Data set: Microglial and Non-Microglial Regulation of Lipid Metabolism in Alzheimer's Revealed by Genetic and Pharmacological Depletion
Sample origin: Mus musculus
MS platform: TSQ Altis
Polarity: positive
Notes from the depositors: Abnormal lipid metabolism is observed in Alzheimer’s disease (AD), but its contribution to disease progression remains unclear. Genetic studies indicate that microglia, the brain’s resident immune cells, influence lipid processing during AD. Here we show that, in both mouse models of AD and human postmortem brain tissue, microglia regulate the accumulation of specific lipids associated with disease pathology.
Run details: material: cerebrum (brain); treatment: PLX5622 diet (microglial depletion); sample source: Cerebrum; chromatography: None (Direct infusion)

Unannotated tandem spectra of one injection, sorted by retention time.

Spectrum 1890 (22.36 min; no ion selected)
mass: 692.568 693.578 806.717 816.744 817.708 818.796 819.754 821.550 832.871 834.754
Intensity: 773 320 426 1000 569 234 261 233 312 273

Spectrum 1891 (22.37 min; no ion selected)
mass: 692.645 693.653 806.466 816.670 817.795 818.789 819.870 820.529 832.772 834.767
Intensity: 902 189 439 1000 304 564 277 188 263 439

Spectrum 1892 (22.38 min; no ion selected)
mass: 637.668 692.555 815.859 816.734 817.746 819.862 820.723 821.932 834.001 834.747
Intensity: 258 983 233 1000 441 319 578 232 324 567

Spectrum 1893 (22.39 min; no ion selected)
mass: 692.648 693.595 734.495 749.733 806.715 807.973 816.663 817.804 818.749 834.663
Intensity: 563 483 528 321 674 434 1000 775 499 533

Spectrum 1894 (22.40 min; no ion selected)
mass: 692.636 749.940 806.661 808.890 816.721 817.735 818.846 820.727 833.718 834.622
Intensity: 1000 153 513 184 716 499 287 162 319 196

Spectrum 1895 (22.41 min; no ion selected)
mass: 692.602 693.584 804.593 806.604 816.711 817.723 820.810 832.710 833.741 834.798
Intensity: 896 228 310 582 926 1000 249 443 292 240

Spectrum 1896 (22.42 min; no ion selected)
mass: 692.569 693.529 694.498 804.889 806.615 816.709 817.765 819.852 832.698 834.736
Intensity: 604 1000 460 315 571 1000 630 329 284 329

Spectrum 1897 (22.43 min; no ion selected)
mass: 692.511 693.565 790.690 806.747 816.843 817.803 818.776 819.705 832.859 837.025
Intensity: 799 582 373 474 1000 636 485 294 295 299

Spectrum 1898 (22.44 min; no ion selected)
mass: 692.556 693.586 791.095 792.593 806.682 816.657 818.913 832.643 834.701 835.684
Intensity: 627 397 259 270 709 1000 312 288 419 261

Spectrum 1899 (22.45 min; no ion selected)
mass: 692.618 791.766 806.704 807.651 816.785 817.680 820.945 832.850 834.661 835.680
Intensity: 783 212 502 262 1000 364 305 248 272 304

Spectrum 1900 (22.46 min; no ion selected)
mass: 692.560 693.543 806.501 807.068 816.702 817.725 818.738 819.607 820.579 832.615
Intensity: 790 270 461 478 967 1000 536 300 304 551

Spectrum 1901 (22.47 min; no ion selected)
mass: 692.585 792.663 806.710 807.784 816.774 817.739 818.642 832.845 833.914 835.828
Intensity: 589 226 764 276 1000 571 412 325 244 235

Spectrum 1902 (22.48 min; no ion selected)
mass: 692.590 806.733 815.816 816.722 817.664 818.783 832.709 833.723 834.736 835.774
Intensity: 528 609 215 1000 561 289 679 463 291 282

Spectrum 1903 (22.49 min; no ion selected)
mass: 692.627 693.477 778.667 814.842 816.770 817.710 818.726 832.746 833.840 834.803
Intensity: 1000 234 301 301 631 488 369 306 284 276

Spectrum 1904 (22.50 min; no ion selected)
mass: 692.535 806.690 816.749 817.766 818.665 819.857 820.746 832.641 833.757 834.823
Intensity: 1000 595 791 750 288 363 250 278 299 491

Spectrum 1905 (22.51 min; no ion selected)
mass: 692.694 693.562 805.912 806.766 816.763 817.772 818.799 819.565 820.866 834.811
Intensity: 634 315 273 308 1000 362 284 251 260 381

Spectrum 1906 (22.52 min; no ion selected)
mass: 692.623 693.630 788.808 806.700 816.660 817.662 818.732 832.822 833.669 834.661
Intensity: 583 413 454 555 826 1000 583 846 386 562

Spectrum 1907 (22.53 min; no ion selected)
mass: 692.645 804.708 806.726 815.632 816.759 817.689 818.801 819.756 832.768 834.669
Intensity: 645 426 488 312 1000 838 427 489 329 324

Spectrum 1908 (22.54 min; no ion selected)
mass: 692.504 693.493 734.752 790.691 801.919 806.662 816.771 817.740 818.569 819.776
Intensity: 899 357 195 236 139 258 1000 271 331 309

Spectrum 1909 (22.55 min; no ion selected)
mass: 692.508 749.679 750.779 762.670 806.722 816.763 817.769 818.850 833.005 835.042
Intensity: 578 425 306 265 590 1000 553 576 396 300

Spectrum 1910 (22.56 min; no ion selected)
mass: 692.574 790.857 805.626 807.685 808.669 816.660 817.678 818.688 833.858 834.705
Intensity: 1000 229 356 196 243 744 284 623 337 467

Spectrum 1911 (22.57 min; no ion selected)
mass: 692.528 693.718 806.783 807.678 816.777 817.667 819.766 832.734 834.653 835.754
Intensity: 929 568 694 612 1000 589 687 602 522 651

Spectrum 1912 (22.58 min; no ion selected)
mass: 692.485 693.657 790.670 806.755 816.746 817.447 817.950 818.605 832.378 834.654
Intensity: 552 240 189 123 1000 188 229 493 211 126

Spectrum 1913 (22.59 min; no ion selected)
mass: 692.523 749.840 806.671 816.598 817.412 818.686 830.687 832.771 834.764 835.808
Intensity: 1000 160 371 604 404 291 138 173 281 182

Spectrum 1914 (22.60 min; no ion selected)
mass: 692.553 693.568 734.748 804.600 816.800 817.808 832.731 833.671 834.729 836.002
Intensity: 1000 524 403 413 605 400 527 229 250 250

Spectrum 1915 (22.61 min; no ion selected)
mass: 692.617 693.623 791.609 806.702 815.452 816.760 818.749 820.979 832.844 834.722
Intensity: 980 419 277 409 290 1000 659 293 399 475

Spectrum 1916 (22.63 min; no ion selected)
mass: 692.643 791.670 806.797 816.724 817.825 819.075 819.749 821.917 834.698 835.800
Intensity: 944 397 456 1000 347 670 406 259 672 271

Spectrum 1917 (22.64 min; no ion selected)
mass: 692.594 693.594 804.900 807.810 816.731 817.783 818.779 832.779 834.695 835.819
Intensity: 1000 573 275 255 849 609 241 601 363 301

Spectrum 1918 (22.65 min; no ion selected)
mass: 692.582 694.635 791.783 806.607 807.926 816.170 816.804 817.690 820.746 834.777
Intensity: 1000 200 314 516 214 239 817 507 209 346

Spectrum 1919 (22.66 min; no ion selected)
mass: 692.528 693.606 805.732 816.718 817.770 818.641 830.883 832.758 834.730 836.943
Intensity: 482 323 214 1000 489 383 205 279 267 207
